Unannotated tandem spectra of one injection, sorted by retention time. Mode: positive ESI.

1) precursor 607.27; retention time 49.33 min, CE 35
> 606.91|100%

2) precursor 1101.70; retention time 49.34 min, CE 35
> 665.85|100%
> 664.88|68%
> 1044.02|57%
> 1084.14|50%
> 892.99|20%
> 647.90|19%
> 892.12|14%
> 646.86|11%
> 485.85|10%
> 1043.36|10%
> 835.04|6%
> 484.89|6%
> 971.16|5%
> 860.09|5%
> 606.87|4%
> 607.92|4%
> 1085.23|4%
> 666.91|3%
> 745.95|3%
> 338.78|3%
> 598.98|3%
> 875.14|3%

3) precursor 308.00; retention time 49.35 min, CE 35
> 290.71|100%
> 254.88|66%
> 158.81|36%
> 279.79|21%
> 210.10|12%

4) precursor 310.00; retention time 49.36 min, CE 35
> 291.82|100%
> 292.71|60%
> 249.94|30%
> 282.95|27%
> 174.81|24%
> 245.84|23%
> 251.75|18%
> 263.72|17%
> 280.81|16%
> 268.32|15%

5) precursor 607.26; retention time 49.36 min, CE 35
> 606.95|100%

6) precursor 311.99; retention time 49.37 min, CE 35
> 266.80|100%
> 276.81|70%
> 238.03|52%
> 173.90|50%
> 253.72|46%
> 267.76|42%

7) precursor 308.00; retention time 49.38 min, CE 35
> 265.71|100%
> 261.89|68%
> 287.85|62%
> 286.79|45%
> 239.75|28%
> 280.91|14%

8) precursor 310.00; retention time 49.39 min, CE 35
> 291.84|100%
> 292.76|48%
> 281.77|29%
> 139.81|15%
> 110.95|6%

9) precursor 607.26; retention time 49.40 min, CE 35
> 606.86|100%

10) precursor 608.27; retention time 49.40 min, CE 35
> 608.76|100%

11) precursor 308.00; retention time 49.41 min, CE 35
> 290.68|100%
> 249.87|38%

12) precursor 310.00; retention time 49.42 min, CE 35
> 291.79|100%
> 289.80|42%
> 292.69|38%
> 288.93|30%
> 206.78|22%
> 274.08|7%
> 293.91|6%

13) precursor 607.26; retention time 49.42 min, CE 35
> 606.90|100%

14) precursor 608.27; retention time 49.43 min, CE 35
> 608.19|100%
> 396.88|1%
> 577.23|1%

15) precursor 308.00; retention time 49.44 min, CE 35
> 289.74|100%
> 218.82|26%
> 290.74|24%
> 271.92|19%

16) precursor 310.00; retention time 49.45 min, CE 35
> 291.81|100%
> 251.74|40%
> 273.90|36%
> 289.15|20%
> 289.84|7%
> 190.91|6%

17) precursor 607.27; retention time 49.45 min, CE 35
> 606.89|100%

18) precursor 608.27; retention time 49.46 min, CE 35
> 397.00|100%
> 576.74|27%
> 448.29|10%
> 373.58|10%
> 591.04|7%
> 562.46|7%
> 590.41|6%
> 213.53|5%
> 338.75|5%

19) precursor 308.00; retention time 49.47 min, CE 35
> 289.90|100%
> 290.70|48%
> 248.72|47%
> 272.70|37%
> 246.99|9%
> 279.87|7%

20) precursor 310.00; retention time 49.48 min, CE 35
> 291.70|100%
> 282.88|16%
> 300.92|8%
> 286.27|7%
> 251.97|6%
> 250.88|5%
> 283.78|4%

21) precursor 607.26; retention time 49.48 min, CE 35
> 606.93|100%

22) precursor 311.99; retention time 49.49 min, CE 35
> 311.60|100%
> 293.72|1%
> 252.71|1%
> 269.73|1%
> 279.83|1%
> 294.87|1%
> 283.77|1%
> 288.36|1%

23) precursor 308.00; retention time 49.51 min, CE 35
> 289.72|100%
> 290.72|68%
> 280.72|46%
> 266.73|40%
> 287.31|18%
> 272.91|15%
> 267.73|8%

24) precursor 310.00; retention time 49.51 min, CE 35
> 291.73|100%
> 292.68|68%
> 251.97|53%
> 290.68|31%
> 263.76|28%
> 274.22|18%
> 245.85|16%

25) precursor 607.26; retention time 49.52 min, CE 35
> 606.92|100%

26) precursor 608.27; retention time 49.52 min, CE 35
> 608.12|100%
> 396.86|2%
> 577.08|1%

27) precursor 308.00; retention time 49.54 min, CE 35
> 279.79|100%
> 290.80|82%
> 289.85|71%
> 281.71|48%
> 238.78|40%
> 158.87|32%
> 227.05|30%
> 273.06|11%
> 246.13|11%

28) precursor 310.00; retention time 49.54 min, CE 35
> 291.76|100%
> 281.69|55%
> 265.92|51%
> 289.36|40%
> 290.82|23%
> 162.11|20%
> 251.91|13%
> 292.97|11%

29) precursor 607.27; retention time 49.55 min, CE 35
> 606.92|100%

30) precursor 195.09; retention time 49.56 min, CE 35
> 194.60|100%

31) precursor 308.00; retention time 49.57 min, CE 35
> 290.06|100%
> 287.28|35%
> 290.82|24%
> 266.73|23%
> 272.32|20%
> 239.74|14%
> 249.78|10%
> 261.91|10%
> 280.83|8%
> 279.69|4%

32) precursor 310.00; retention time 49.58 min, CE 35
> 291.89|100%
> 291.22|50%
> 289.76|46%
> 281.92|42%
> 183.84|41%
> 292.68|35%
> 305.15|33%
> 274.82|19%

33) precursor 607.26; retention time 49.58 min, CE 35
> 606.94|100%

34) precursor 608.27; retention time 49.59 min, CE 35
> 608.76|100%

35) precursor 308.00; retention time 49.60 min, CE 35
> 290.84|100%
> 289.86|67%
> 279.74|30%
> 266.80|24%
> 180.79|23%
> 270.22|13%

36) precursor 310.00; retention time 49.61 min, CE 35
> 291.68|100%
> 282.08|48%
> 205.95|14%
> 183.91|12%

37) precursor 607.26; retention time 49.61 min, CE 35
> 606.91|100%

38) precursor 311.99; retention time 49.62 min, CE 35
> 311.60|100%
> 293.90|1%
> 294.94|1%
> 302.34|1%
> 288.30|1%
> 309.73|1%
> 269.78|1%
> 276.94|1%
> 185.83|1%
> 173.84|1%

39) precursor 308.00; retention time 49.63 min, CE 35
> 266.98|100%
> 243.72|24%

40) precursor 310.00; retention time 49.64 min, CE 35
> 291.88|100%
> 301.27|62%
> 292.87|57%
> 264.00|26%
> 282.82|12%
> 250.87|7%

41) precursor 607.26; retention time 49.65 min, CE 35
> 606.89|100%

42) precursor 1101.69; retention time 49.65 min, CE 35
> 665.91|100%
> 664.88|71%
> 1044.10|58%
> 1084.20|52%
> 647.89|19%
> 893.10|19%
> 1043.44|13%
> 892.25|12%
> 646.80|10%
> 485.86|10%
> 1102.09|10%
> 860.00|9%
> 891.46|5%
> 484.95|5%
> 1083.57|4%
> 971.32|4%
> 835.01|4%
> 608.00|4%
> 606.93|4%
> 1074.02|3%
> 989.15|3%
> 970.68|3%

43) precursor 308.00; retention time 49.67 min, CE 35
> 290.81|100%
> 286.95|76%
> 289.91|60%
> 279.80|50%
> 288.02|35%
> 298.28|27%
> 280.83|17%
> 167.86|17%
> 279.05|15%

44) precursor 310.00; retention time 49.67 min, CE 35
> 291.77|100%
> 292.74|92%
> 264.01|25%
> 268.79|25%
> 290.16|22%
> 264.84|20%
> 282.27|9%

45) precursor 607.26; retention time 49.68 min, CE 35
> 606.92|100%

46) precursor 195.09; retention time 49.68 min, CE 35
> 194.58|100%

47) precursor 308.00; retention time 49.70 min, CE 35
> 272.08|100%
> 167.80|69%
> 248.92|33%

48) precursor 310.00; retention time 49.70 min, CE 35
> 291.78|100%
> 267.70|49%
> 281.71|33%
> 282.97|14%

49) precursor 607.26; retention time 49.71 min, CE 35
> 606.90|100%

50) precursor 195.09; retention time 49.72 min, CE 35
> 177.00|100%

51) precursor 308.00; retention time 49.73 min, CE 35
> 289.32|100%
> 298.79|71%
> 290.20|65%
> 290.90|40%
> 279.93|26%

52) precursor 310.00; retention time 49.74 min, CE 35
> 281.71|100%
> 292.91|91%
> 263.80|34%
> 253.90|22%
> 268.92|19%
> 289.72|8%

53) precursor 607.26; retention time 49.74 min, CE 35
> 606.95|100%

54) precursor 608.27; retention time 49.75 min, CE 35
> 608.13|100%
> 396.83|1%
> 576.88|1%

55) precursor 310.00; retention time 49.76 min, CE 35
> 291.70|100%
> 292.83|52%
> 281.72|19%
> 282.96|3%

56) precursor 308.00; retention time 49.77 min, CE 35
> 289.82|100%
> 265.76|47%
> 279.84|46%
> 272.18|39%
> 262.02|22%
> 254.20|13%
> 262.98|10%
> 192.04|10%

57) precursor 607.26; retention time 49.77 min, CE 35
> 606.91|100%

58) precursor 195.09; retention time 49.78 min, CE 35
> 193.13|100%

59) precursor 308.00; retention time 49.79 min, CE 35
> 307.63|100%
> 289.75|1%
> 290.87|1%
> 286.05|1%
> 272.84|1%
> 233.93|1%
> 243.79|1%
> 240.02|1%

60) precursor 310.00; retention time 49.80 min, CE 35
> 291.86|100%
> 292.74|69%
> 283.82|20%
> 289.79|19%
> 281.76|8%

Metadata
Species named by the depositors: Solanum lycopersicum
Acquired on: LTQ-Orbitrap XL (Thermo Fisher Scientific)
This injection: tissue: fruit; ecotype: Micro-Tom; organism: Solanum lycopersicum; dev stage: stage 1 fruit; cultivar: Micro-Tom
Data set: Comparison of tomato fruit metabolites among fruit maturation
